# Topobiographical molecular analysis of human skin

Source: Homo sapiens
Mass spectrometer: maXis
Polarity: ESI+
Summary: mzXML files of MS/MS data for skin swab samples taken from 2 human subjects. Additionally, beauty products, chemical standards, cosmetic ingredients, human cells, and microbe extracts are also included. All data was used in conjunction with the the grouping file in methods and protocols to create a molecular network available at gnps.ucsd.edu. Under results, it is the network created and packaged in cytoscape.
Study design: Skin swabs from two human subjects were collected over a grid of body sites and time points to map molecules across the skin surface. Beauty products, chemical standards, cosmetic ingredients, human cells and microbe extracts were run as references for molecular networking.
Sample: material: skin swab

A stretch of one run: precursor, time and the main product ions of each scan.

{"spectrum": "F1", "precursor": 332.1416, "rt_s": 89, "mzs": [105.034,106.037,108.019,143.050,149.059,150.063,159.096,195.026,199.068,245.066], "intensities": [304,119,70,81,1000,101,72,78,75,72]}

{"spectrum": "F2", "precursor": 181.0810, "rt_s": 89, "mzs": [97.968,123.046,136.948,141.959,155.069,159.971,165.091,171.084,179.068,181.082], "intensities": [362,106,106,283,157,161,287,193,319,1000]}

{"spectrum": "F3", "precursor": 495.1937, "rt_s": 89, "mzs": [181.083,201.106,206.098,331.093,337.103,338.107,338.186,339.104,352.039,436.700], "intensities": [93,59,52,55,1000,192,67,131,64,55]}

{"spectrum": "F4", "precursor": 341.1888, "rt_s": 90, "mzs": [105.033,106.035,163.074,164.078,181.083,182.086,183.097,184.105,211.022,331.206], "intensities": [446,67,1000,96,625,165,946,76,64,59]}

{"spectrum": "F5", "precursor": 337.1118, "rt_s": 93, "mzs": [105.033,175.069,181.082,182.088,183.081,183.099,184.105,192.069,281.097,307.102], "intensities": [132,132,1000,132,137,132,132,154,126,148]}

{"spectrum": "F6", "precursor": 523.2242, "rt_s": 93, "mzs": [183.103,209.075,213.072,221.095,238.945,337.103,365.135,366.136,367.136,405.015], "intensities": [48,58,50,50,58,108,1000,247,84,58]}

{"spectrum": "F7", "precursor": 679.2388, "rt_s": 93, "mzs": [105.031,164.090,337.104,338.105,365.135,366.139,367.141,371.451,464.539,571.098], "intensities": [93,71,551,151,1000,381,68,74,74,74]}

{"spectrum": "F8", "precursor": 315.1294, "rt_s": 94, "mzs": [105.033,106.038,141.094,149.060,150.063,151.063,167.127,231.088,236.080,244.975], "intensities": [313,106,96,1000,239,101,59,62,64,62]}

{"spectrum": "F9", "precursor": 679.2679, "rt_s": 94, "mzs": [181.051,241.027,243.053,336.988,337.101,338.102,345.002,365.132,366.140,367.141], "intensities": [66,68,63,56,365,185,61,1000,203,94]}

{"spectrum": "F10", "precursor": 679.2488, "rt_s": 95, "mzs": [337.104,338.110,365.135,365.224,366.137,367.135,448.078,512.271,525.130,551.439], "intensities": [545,206,1000,66,339,114,66,63,61,74]}

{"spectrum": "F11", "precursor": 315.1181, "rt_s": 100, "mzs": [105.032,106.036,146.971,149.059,150.063,155.028,157.082,200.008,222.090,259.041], "intensities": [338,145,91,1000,112,51,51,61,54,54]}

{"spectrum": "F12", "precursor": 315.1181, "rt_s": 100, "mzs": [97.065,105.032,123.084,142.048,149.059,150.064,229.014,234.991,239.040,256.070], "intensities": [58,226,60,62,1000,228,53,55,51,51]}

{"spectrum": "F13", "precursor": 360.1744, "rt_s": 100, "mzs": [104.982,105.033,109.073,112.967,140.044,163.074,164.078,195.056,256.083,263.072], "intensities": [54,259,46,48,75,1000,157,44,48,44]}

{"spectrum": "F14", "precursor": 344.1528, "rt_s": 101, "mzs": [105.033,155.112,163.075,163.105,164.078,181.049,183.098,227.104,250.083,267.073], "intensities": [508,71,1000,120,152,130,87,73,82,73]}

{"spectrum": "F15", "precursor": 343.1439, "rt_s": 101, "mzs": [105.032,106.037,109.065,163.074,164.078,176.070,181.083,184.104,263.066,271.052], "intensities": [436,47,41,1000,92,43,102,41,39,37]}

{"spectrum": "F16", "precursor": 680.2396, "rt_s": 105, "mzs": [284.960,337.104,338.107,339.111,365.134,366.137,367.180,399.127,436.426,611.086], "intensities": [62,521,180,95,1000,374,72,64,62,59]}

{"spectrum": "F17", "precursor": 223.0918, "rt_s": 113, "mzs": [105.034,139.015,165.091,177.950,180.968,192.069,205.085,209.132,221.079,223.093], "intensities": [95,52,62,50,54,52,83,60,86,1000]}

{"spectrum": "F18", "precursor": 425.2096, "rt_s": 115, "mzs": [123.043,139.038,147.043,165.055,223.093,224.096,225.108,226.113,291.085,292.089], "intensities": [371,419,190,121,727,374,1000,236,968,201]}

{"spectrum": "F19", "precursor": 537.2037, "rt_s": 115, "mzs": [110.074,225.110,283.151,289.062,326.085,335.141,337.104,338.110,339.116,365.132], "intensities": [66,145,72,70,62,64,1000,300,98,136]}

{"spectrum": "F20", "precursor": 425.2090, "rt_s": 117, "mzs": [119.048,123.044,139.039,147.043,223.093,224.096,225.109,226.114,291.086,292.087], "intensities": [123,228,333,161,977,166,892,174,1000,217]}

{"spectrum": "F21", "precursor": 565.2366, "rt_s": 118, "mzs": [122.036,195.034,225.110,291.085,355.877,365.134,366.138,367.137,413.061,434.182], "intensities": [41,48,123,89,45,1000,209,62,41,46]}

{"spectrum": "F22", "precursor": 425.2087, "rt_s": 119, "mzs": [123.043,139.039,165.055,223.095,224.097,225.108,226.109,227.082,291.085,292.087], "intensities": [202,294,203,990,202,729,156,118,1000,294]}

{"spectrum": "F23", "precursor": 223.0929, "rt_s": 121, "mzs": [141.961,153.039,161.086,175.077,182.085,183.028,205.152,208.033,221.078,223.093], "intensities": [53,68,53,61,55,63,55,57,68,1000]}

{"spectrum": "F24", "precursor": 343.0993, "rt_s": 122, "mzs": [105.033,155.075,163.074,164.079,181.048,183.065,193.046,325.094,327.084,343.103], "intensities": [691,79,1000,239,236,107,118,87,107,101]}

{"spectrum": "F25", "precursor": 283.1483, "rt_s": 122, "mzs": [125.099,161.051,171.094,200.039,223.093,240.004,241.061,265.138,281.151,283.150], "intensities": [78,94,81,81,195,91,88,104,146,1000]}

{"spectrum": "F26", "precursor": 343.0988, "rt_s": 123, "mzs": [105.033,163.075,164.077,165.051,181.049,193.050,199.059,207.004,325.088,327.088], "intensities": [517,1000,114,81,249,127,64,71,150,60]}

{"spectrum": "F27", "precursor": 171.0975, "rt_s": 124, "mzs": [109.027,111.006,125.062,126.029,141.054,142.057,151.038,153.093,169.048,171.099], "intensities": [127,62,59,94,350,47,51,39,312,1000]}

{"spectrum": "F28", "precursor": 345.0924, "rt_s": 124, "mzs": [105.033,123.044,147.041,163.074,164.079,165.052,171.100,181.049,193.048,327.078], "intensities": [761,105,134,1000,216,170,190,144,314,141]}

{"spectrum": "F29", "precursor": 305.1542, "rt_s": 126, "mzs": [94.040,122.036,123.039,137.025,137.059,138.063,152.059,153.069,273.111,305.156], "intensities": [42,190,37,38,514,38,49,35,44,1000]}

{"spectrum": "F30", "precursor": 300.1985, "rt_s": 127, "mzs": [122.036,133.086,137.059,177.113,213.082,257.246,258.251,273.111,283.175,284.180], "intensities": [172,300,1000,117,67,92,90,112,345,67]}

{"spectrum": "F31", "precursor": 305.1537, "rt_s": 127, "mzs": [94.041,122.035,123.037,137.059,138.062,139.063,169.064,241.088,273.112,305.156], "intensities": [61,167,41,1000,114,29,29,48,63,442]}

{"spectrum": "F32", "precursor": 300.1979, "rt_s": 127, "mzs": [94.041,122.035,137.059,152.060,177.111,216.116,257.242,273.111,284.173,285.287], "intensities": [81,240,1000,63,73,46,107,153,57,61]}

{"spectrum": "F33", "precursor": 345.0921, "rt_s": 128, "mzs": [105.034,106.036,154.062,163.074,164.079,165.053,183.065,185.077,193.047,329.057], "intensities": [311,138,126,1000,159,147,81,271,271,90]}

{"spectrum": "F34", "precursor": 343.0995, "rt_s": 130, "mzs": [105.033,106.035,125.056,139.038,163.075,164.074,181.049,185.080,325.088,341.151], "intensities": [363,83,53,53,1000,98,116,152,55,74]}

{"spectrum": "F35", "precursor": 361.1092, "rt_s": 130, "mzs": [95.048,105.032,123.041,153.055,163.074,171.101,181.048,182.053,199.059,343.103], "intensities": [138,489,210,198,925,141,1000,152,132,172]}

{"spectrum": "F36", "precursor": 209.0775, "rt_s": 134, "mzs": [105.036,121.102,135.052,149.062,149.095,166.063,178.062,181.085,194.057,209.079], "intensities": [49,63,52,97,69,51,163,53,193,1000]}

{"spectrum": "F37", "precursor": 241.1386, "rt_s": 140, "mzs": [105.035,132.101,145.069,163.110,197.127,217.084,223.135,239.088,239.132,241.141], "intensities": [160,151,118,164,332,122,202,198,265,1000]}

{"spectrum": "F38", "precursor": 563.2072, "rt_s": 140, "mzs": [231.102,251.124,252.128,279.120,295.097,337.103,365.134,385.089,385.163,401.152], "intensities": [110,1000,142,105,99,322,105,102,217,161]}

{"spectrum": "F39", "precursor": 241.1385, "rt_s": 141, "mzs": [105.030,132.101,163.072,183.098,197.126,205.122,225.125,239.088,239.120,241.140], "intensities": [133,282,205,107,403,156,107,127,182,1000]}

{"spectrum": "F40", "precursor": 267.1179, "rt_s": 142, "mzs": [161.099,194.086,209.079,219.043,224.049,249.115,257.064,261.074,265.106,267.119], "intensities": [84,84,107,100,100,154,84,144,184,1000]}

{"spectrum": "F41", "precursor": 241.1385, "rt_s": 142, "mzs": [107.088,109.100,135.081,161.094,177.087,183.099,207.138,223.090,239.125,241.141], "intensities": [131,215,131,209,150,87,115,118,122,1000]}

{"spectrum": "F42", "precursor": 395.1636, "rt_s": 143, "mzs": [193.083,206.987,207.098,209.078,210.082,223.140,225.047,251.122,279.084,297.105], "intensities": [46,40,143,1000,146,34,50,45,36,38]}

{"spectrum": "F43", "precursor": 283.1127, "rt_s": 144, "mzs": [93.068,139.108,159.955,165.055,166.062,186.028,259.023,265.140,281.135,283.114], "intensities": [37,57,38,38,37,38,70,52,284,1000]}

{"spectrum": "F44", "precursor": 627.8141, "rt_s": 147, "mzs": [283.152,284.155,313.160,365.134,366.140,390.232,411.707,447.243,461.241,627.818], "intensities": [812,266,127,305,144,109,109,104,146,1000]}

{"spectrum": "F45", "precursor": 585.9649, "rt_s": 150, "mzs": [221.075,281.143,283.148,325.167,341.152,353.193,366.144,458.229,540.278,585.971], "intensities": [155,186,337,252,147,143,143,202,167,1000]}

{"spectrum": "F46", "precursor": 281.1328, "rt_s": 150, "mzs": [107.052,199.092,202.105,206.093,237.047,244.127,247.129,263.125,265.143,281.134], "intensities": [134,76,93,81,78,90,87,102,169,1000]}

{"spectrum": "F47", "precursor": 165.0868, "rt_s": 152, "mzs": [105.034,106.036,107.045,109.051,111.113,121.100,133.067,137.059,163.074,165.090], "intensities": [1000,430,265,517,192,199,271,305,437,477]}

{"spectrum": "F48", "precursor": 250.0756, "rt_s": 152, "mzs": [209.077,211.022,216.078,217.109,219.013,224.106,231.100,233.116,248.089,250.078], "intensities": [569,508,431,615,600,446,723,477,585,1000]}

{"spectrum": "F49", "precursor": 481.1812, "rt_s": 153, "mzs": [137.058,138.063,151.073,194.071,195.077,251.123,297.108,315.121,316.136,338.115], "intensities": [1000,130,159,152,130,170,322,600,144,219]}

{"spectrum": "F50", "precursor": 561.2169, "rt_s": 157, "mzs": [125.057,167.068,195.034,213.043,231.053,249.061,337.108,343.103,365.131,387.132], "intensities": [165,150,157,252,567,157,177,157,185,1000]}

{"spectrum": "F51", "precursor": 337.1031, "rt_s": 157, "mzs": [111.044,111.113,141.085,165.090,172.051,206.116,279.119,283.144,335.147,337.105], "intensities": [50,50,50,55,55,52,59,55,69,1000]}

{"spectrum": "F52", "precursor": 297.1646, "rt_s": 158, "mzs": [143.109,151.075,187.101,217.142,257.246,279.197,282.140,295.121,295.153,297.165], "intensities": [137,137,182,131,223,110,141,107,175,1000]}

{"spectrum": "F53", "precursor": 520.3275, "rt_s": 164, "mzs": [133.084,177.112,219.099,265.100,281.136,309.186,503.306,504.309,505.309,520.334], "intensities": [450,212,285,150,274,126,1000,375,113,810]}

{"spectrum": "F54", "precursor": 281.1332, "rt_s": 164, "mzs": [123.042,139.031,165.088,166.093,205.126,207.102,251.123,261.104,279.116,281.136], "intensities": [103,85,142,79,94,78,61,98,103,1000]}

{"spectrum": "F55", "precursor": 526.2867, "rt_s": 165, "mzs": [137.059,267.120,267.154,268.163,281.134,282.138,283.152,321.128,337.105,526.291], "intensities": [144,187,173,123,1000,218,416,123,173,317]}

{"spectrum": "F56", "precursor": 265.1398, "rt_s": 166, "mzs": [111.042,135.040,189.129,207.059,207.100,221.033,231.137,247.135,263.123,265.139], "intensities": [103,81,99,68,81,94,66,105,88,1000]}

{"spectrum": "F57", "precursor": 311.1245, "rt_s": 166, "mzs": [165.069,189.068,199.073,209.114,211.074,218.073,237.090,257.092,293.117,309.167], "intensities": [163,167,223,202,160,262,1000,245,181,209]}

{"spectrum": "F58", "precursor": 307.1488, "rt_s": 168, "mzs": [158.072,172.051,181.049,225.089,237.025,265.142,277.078,291.095,305.135,307.150], "intensities": [77,77,110,71,126,112,74,99,140,1000]}

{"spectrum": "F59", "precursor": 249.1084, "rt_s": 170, "mzs": [115.053,117.067,127.055,128.061,159.078,187.075,189.089,231.101,233.076,249.111], "intensities": [136,92,97,99,92,106,359,104,104,1000]}

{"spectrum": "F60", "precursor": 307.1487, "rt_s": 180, "mzs": [114.049,133.097,141.085,159.066,159.099,180.075,199.075,263.110,305.134,307.151], "intensities": [37,38,49,36,34,39,51,43,64,1000]}

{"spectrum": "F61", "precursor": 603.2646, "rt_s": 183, "mzs": [167.069,205.085,209.047,227.057,245.067,263.076,265.105,365.136,415.163,416.168], "intensities": [230,134,140,301,478,165,272,114,1000,234]}

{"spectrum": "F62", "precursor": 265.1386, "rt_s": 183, "mzs": [145.062,155.106,167.106,173.057,190.062,205.085,209.117,217.082,249.149,265.140], "intensities": [82,76,85,176,142,237,538,103,260,1000]}

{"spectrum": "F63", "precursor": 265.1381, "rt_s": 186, "mzs": [99.042,167.104,173.114,205.088,207.138,209.116,229.141,231.140,249.146,265.140], "intensities": [41,50,29,31,32,149,29,51,80,1000]}

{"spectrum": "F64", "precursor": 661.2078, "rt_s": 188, "mzs": [110.039,121.065,149.058,177.053,181.047,195.080,301.105,319.122,321.165,343.099], "intensities": [167,139,221,142,1000,135,203,249,142,402]}

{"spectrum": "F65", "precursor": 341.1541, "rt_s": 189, "mzs": [105.033,147.121,163.074,181.049,205.118,267.158,275.148,287.160,325.089,341.154], "intensities": [343,82,1000,108,68,78,70,104,124,389]}

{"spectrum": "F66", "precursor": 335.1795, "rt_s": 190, "mzs": [150.063,151.075,159.119,166.083,181.049,182.074,213.101,301.105,333.129,335.182], "intensities": [121,66,55,88,60,57,55,86,64,1000]}

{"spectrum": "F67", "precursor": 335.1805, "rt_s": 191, "mzs": [129.107,149.060,150.064,173.093,183.068,249.091,273.187,307.140,333.170,335.182], "intensities": [107,265,364,107,158,107,103,126,130,1000]}

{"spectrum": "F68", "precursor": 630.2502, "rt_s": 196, "mzs": [106.031,124.038,137.058,268.081,269.081,286.092,325.199,365.132,598.219,630.252], "intensities": [166,412,329,888,357,242,144,159,199,1000]}

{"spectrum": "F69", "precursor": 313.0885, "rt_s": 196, "mzs": [105.034,106.033,149.058,152.043,193.122,211.077,261.182,275.199,311.146,311.185], "intensities": [373,101,1000,157,112,112,157,98,235,157]}

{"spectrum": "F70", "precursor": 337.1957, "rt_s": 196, "mzs": [143.093,149.095,199.081,200.053,261.125,265.153,317.065,319.147,335.183,337.197], "intensities": [80,77,107,104,83,80,86,95,383,1000]}

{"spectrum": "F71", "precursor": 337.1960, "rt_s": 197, "mzs": [143.099,179.060,200.103,219.098,221.110,239.139,275.165,297.886,335.177,337.199], "intensities": [89,118,93,93,96,96,96,96,346,1000]}

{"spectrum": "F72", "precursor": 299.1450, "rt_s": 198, "mzs": [155.108,165.082,167.064,179.100,189.094,197.119,220.124,223.133,265.142,299.145], "intensities": [98,102,98,116,111,107,107,152,236,1000]}

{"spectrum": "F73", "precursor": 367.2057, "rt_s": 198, "mzs": [123.042,195.098,251.124,252.129,291.155,293.135,309.165,365.134,365.192,367.207], "intensities": [64,85,231,66,85,54,124,1000,198,645]}

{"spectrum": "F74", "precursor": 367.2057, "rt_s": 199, "mzs": [109.062,183.100,185.115,251.124,252.124,309.166,347.179,365.135,365.193,367.207], "intensities": [58,58,65,356,51,154,51,1000,157,757]}

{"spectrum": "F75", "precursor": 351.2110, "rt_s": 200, "mzs": [113.058,120.033,143.113,153.068,235.092,333.155,333.200,349.161,349.196,351.214], "intensities": [20,19,20,19,37,32,45,76,76,1000]}

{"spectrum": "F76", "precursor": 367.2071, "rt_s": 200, "mzs": [168.072,251.125,291.155,293.130,309.166,310.173,315.201,365.134,365.193,367.208], "intensities": [61,336,84,77,103,69,75,988,345,1000]}

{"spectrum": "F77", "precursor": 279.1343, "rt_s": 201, "mzs": [107.046,115.054,128.061,129.065,211.075,225.091,226.089,232.168,237.091,279.137], "intensities": [114,203,297,106,548,466,184,343,418,1000]}

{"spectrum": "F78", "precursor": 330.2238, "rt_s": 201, "mzs": [105.033,131.085,143.107,149.060,150.061,167.142,177.052,209.115,277.178,279.139], "intensities": [351,111,123,1000,142,174,138,140,111,192]}

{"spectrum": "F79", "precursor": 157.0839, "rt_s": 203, "mzs": [91.056,95.084,99.081,100.085,111.080,117.091,119.085,137.025,151.043,157.087], "intensities": [65,117,131,79,123,1000,106,123,74,196]}

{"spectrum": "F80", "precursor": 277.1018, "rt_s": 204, "mzs": [99.047,121.061,121.102,133.053,135.095,149.024,149.094,162.006,258.107,277.103], "intensities": [142,81,118,84,77,136,155,87,87,1000]}

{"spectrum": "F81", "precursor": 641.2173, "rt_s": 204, "mzs": [151.038,152.041,169.048,193.093,238.090,295.086,296.083,313.091,323.150,324.144], "intensities": [1000,168,298,96,96,102,99,961,162,146]}

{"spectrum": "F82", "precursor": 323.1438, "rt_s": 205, "mzs": [148.118,158.027,223.129,261.180,265.224,285.273,307.193,308.190,321.169,323.145], "intensities": [31,31,57,40,33,33,32,44,56,1000]}

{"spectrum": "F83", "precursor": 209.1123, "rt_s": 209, "mzs": [105.032,109.065,133.101,149.060,151.110,153.091,167.140,191.142,207.100,209.113], "intensities": [511,186,190,1000,329,405,266,198,338,658]}

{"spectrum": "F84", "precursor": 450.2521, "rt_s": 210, "mzs": [155.106,192.091,201.098,229.075,247.083,249.148,269.169,286.115,401.184,435.262], "intensities": [560,642,486,679,486,1000,550,752,541,707]}

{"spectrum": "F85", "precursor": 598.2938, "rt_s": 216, "mzs": [98.983,123.079,124.998,184.074,245.137,283.151,325.859,578.276,596.341,598.299], "intensities": [70,51,180,524,49,61,56,51,82,1000]}

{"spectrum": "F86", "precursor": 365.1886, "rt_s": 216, "mzs": [167.068,181.120,193.117,225.111,249.106,283.184,301.090,363.178,363.212,365.193], "intensities": [362,206,288,262,231,225,212,631,344,1000]}

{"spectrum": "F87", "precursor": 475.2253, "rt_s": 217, "mzs": [107.085,249.108,249.146,249.198,250.111,267.154,289.174,441.232,472.253,473.170], "intensities": [103,1000,158,79,258,158,101,98,90,84]}

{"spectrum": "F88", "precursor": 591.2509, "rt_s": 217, "mzs": [107.049,123.044,143.110,237.145,249.108,363.181,365.134,365.191,366.138,589.309], "intensities": [194,125,118,133,129,152,1000,186,262,122]}

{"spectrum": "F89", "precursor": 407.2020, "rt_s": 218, "mzs": [149.056,251.127,293.133,371.203,373.187,390.185,391.254,405.188,405.226,407.202], "intensities": [144,94,134,102,94,77,87,87,151,1000]}

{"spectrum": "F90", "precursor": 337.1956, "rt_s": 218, "mzs": [107.085,139.008,159.116,182.069,228.082,241.157,335.145,335.180,335.219,337.198], "intensities": [105,101,113,118,134,126,126,534,147,1000]}

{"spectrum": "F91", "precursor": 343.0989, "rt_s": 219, "mzs": [105.034,135.084,140.046,163.074,164.078,181.047,201.100,275.196,293.211,311.221], "intensities": [505,72,109,1000,176,442,72,184,77,87]}

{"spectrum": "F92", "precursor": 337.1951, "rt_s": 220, "mzs": [133.083,139.076,183.100,205.161,278.145,281.203,321.166,335.147,335.182,337.196], "intensities": [68,70,104,75,73,68,104,153,174,1000]}

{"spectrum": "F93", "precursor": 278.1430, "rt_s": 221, "mzs": [137.094,155.105,156.110,201.095,203.098,210.100,211.065,229.072,247.085,278.145], "intensities": [272,1000,232,312,329,333,246,408,285,640]}

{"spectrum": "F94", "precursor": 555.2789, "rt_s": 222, "mzs": [185.087,203.095,211.062,229.074,247.085,265.092,383.174,384.173,401.185,553.336], "intensities": [300,139,336,303,439,136,868,186,1000,382]}

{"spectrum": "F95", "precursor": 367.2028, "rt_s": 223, "mzs": [111.082,195.098,249.146,267.154,293.209,349.204,365.135,365.191,365.231,367.206], "intensities": [61,66,45,96,91,114,1000,172,136,152]}

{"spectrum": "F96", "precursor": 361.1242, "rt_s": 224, "mzs": [105.033,106.037,163.074,164.076,165.091,171.100,297.066,329.097,334.140,361.126], "intensities": [427,170,1000,95,97,107,102,458,150,203]}

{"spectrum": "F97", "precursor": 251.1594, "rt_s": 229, "mzs": [107.085,151.109,161.003,171.124,175.084,195.095,210.065,249.103,249.145,251.162], "intensities": [95,72,77,84,79,74,74,82,194,1000]}

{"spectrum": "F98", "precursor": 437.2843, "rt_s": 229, "mzs": [119.085,182.071,214.101,235.086,251.157,377.234,417.221,435.243,435.260,437.284], "intensities": [102,71,71,126,71,81,79,428,193,1000]}

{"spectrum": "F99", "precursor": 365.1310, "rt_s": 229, "mzs": [183.099,195.095,233.078,243.099,249.138,319.196,332.075,363.173,363.211,365.135], "intensities": [50,33,26,29,35,37,27,66,88,1000]}

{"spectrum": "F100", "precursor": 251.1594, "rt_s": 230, "mzs": [105.033,111.042,125.090,149.131,191.107,220.088,233.150,234.153,249.145,251.161], "intensities": [50,52,48,52,68,48,74,52,352,1000]}

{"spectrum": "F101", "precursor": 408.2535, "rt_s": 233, "mzs": [125.061,169.122,213.108,227.125,231.115,245.136,272.103,355.207,373.220,374.223], "intensities": [136,170,170,162,170,417,128,136,1000,298]}

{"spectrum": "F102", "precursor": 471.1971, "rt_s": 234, "mzs": [115.052,141.066,161.058,210.128,233.076,239.166,261.108,262.110,309.148,310.150], "intensities": [84,86,110,79,204,94,381,132,1000,266]}

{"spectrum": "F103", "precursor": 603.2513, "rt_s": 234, "mzs": [123.079,261.106,363.171,365.135,366.140,367.174,387.145,388.138,549.340,601.328], "intensities": [90,335,100,1000,412,201,87,82,84,95]}

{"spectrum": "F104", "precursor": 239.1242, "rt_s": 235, "mzs": [105.032,153.095,163.074,164.077,168.061,199.072,201.100,218.110,219.104,239.127], "intensities": [472,82,1000,135,88,82,94,120,88,91]}

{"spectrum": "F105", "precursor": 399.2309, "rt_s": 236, "mzs": [109.104,175.147,185.115,227.125,261.222,262.089,279.228,367.206,397.184,399.236], "intensities": [100,108,105,90,149,87,105,105,93,1000]}

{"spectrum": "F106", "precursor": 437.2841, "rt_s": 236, "mzs": [109.104,176.093,247.183,291.114,349.671,377.182,389.253,401.245,435.236,437.286], "intensities": [80,63,71,75,66,68,73,66,418,1000]}

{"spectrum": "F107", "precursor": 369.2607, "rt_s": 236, "mzs": [163.116,176.072,183.057,229.137,267.156,313.088,317.180,366.132,367.140,367.209], "intensities": [84,84,88,120,117,94,120,114,182,1000]}

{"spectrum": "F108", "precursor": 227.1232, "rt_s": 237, "mzs": [95.089,105.033,109.102,127.076,128.076,149.059,181.085,209.151,210.153,227.124], "intensities": [51,78,87,46,49,100,48,108,51,1000]}

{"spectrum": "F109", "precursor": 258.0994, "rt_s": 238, "mzs": [105.033,106.035,123.042,163.075,164.078,179.002,197.012,239.127,240.132,258.100], "intensities": [490,67,23,1000,144,29,29,339,94,422]}

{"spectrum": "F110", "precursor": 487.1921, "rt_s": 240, "mzs": [107.046,177.053,245.079,261.107,262.111,325.143,326.144,431.236,484.234,485.241], "intensities": [130,153,104,352,102,1000,303,100,91,212]}

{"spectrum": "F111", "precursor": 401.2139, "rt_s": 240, "mzs": [123.079,158.087,163.074,171.103,213.110,227.126,229.094,383.206,384.215,401.216], "intensities": [130,142,277,166,193,126,214,157,123,1000]}

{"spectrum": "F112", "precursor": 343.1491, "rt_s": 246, "mzs": [105.032,106.037,123.079,153.089,157.121,163.075,164.080,273.187,291.193,309.207], "intensities": [690,128,173,139,122,1000,159,128,338,205]}

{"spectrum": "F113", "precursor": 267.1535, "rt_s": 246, "mzs": [139.071,169.096,201.128,209.158,237.163,249.149,251.147,265.137,265.180,267.157], "intensities": [63,70,63,68,77,58,70,111,70,1000]}

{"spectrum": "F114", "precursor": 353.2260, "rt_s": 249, "mzs": [141.088,157.096,195.095,225.110,293.184,339.181,351.166,351.208,351.260,353.229], "intensities": [75,84,90,78,93,78,87,226,78,1000]}

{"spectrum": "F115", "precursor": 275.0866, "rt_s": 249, "mzs": [103.074,121.098,123.084,135.115,153.068,163.086,167.994,246.062,256.124,275.088], "intensities": [55,91,55,55,64,60,55,57,64,1000]}

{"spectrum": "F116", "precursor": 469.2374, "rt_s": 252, "mzs": [164.080,245.128,259.108,261.106,267.154,267.941,401.250,417.293,467.257,469.236], "intensities": [112,124,116,285,124,112,112,127,393,1000]}

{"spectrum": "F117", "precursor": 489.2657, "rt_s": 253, "mzs": [227.127,245.136,261.108,265.142,266.143,283.151,435.237,453.249,471.255,472.254], "intensities": [932,682,242,818,250,555,369,563,1000,259]}

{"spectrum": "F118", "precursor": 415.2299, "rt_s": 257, "mzs": [107.085,125.095,171.100,172.103,189.111,227.127,228.130,379.246,397.220,415.231], "intensities": [39,86,156,39,156,322,33,43,124,1000]}
